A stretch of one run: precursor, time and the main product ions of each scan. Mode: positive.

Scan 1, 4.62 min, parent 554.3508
{"mzs": [217.017,355.068,360.322,371.099,436.305,554.350], "intensities": [100,2,6,4,3,24]}

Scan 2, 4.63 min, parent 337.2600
{"mzs": [59.060,126.087,201.053,216.955,277.038,279.093,337.264], "intensities": [6,5,16,12,14,100,20]}

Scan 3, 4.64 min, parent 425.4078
{"mzs": [88.076,214.997,240.149,364.977,425.404], "intensities": [100,7,5,9,47]}

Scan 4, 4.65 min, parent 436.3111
{"mzs": [149.022,153.053,193.110,242.194,264.204,293.180,310.209,315.988,366.283,374.265,376.286,394.297,395.304,418.337,419.306,436.306], "intensities": [3,2,2,1,1,1,1,1,2,7,52,16,1,1,3,100]}

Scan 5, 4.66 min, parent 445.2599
{"mzs": [59.061,164.984,167.073,179.000,194.990,210.995,247.068,341.008,427.248,427.349,427.368], "intensities": [4,5,5,13,8,3,3,8,100,5,3]}

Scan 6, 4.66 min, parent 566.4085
{"mzs": [116.965,129.056,151.109,169.015,195.034,196.035,228.195,328.998,330.011,371.047,372.055,414.324,414.334,432.332,432.348,506.275,531.406,566.412], "intensities": [7,5,4,4,28,7,5,6,3,63,83,11,6,26,10,11,12,100]}

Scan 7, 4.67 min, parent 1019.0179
{"mzs": [343.351,344.349,680.369,681.371,681.683], "intensities": [6,100,3,4,71]}

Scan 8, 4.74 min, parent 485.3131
{"mzs": [351.257,351.291,369.271,425.291,485.312], "intensities": [100,4,21,23,71]}

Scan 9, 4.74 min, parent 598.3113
{"mzs": [135.082,255.095,255.103,267.174,311.163,311.186,469.169,487.153,487.181,525.231,543.241,598.311], "intensities": [5,4,17,6,31,1,12,4,4,14,3,100]}

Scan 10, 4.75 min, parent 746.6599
{"mzs": [125.109,126.115,184.069,360.323,409.328,746.653], "intensities": [3,3,3,51,100,14]}

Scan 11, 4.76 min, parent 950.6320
{"mzs": [259.169,543.286,599.353,621.308,638.328,639.417,655.426,691.343,709.356,747.404,765.416,785.470,803.441,803.473,821.484,841.543,859.537,877.549,897.582,915.589,915.618,950.628], "intensities": [19,4,5,14,6,2,2,8,12,7,13,2,2,6,10,2,9,2,4,7,2,100]}

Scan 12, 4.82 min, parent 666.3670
{"mzs": [279.115,335.175,433.152,453.124,509.184,565.247,621.307,666.367], "intensities": [2,2,2,2,11,8,95,100]}

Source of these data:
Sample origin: Homo sapiens
Run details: clinical group: bipolar disorder (type I); method: positive mode QTOF; material: fasted plasma
Study: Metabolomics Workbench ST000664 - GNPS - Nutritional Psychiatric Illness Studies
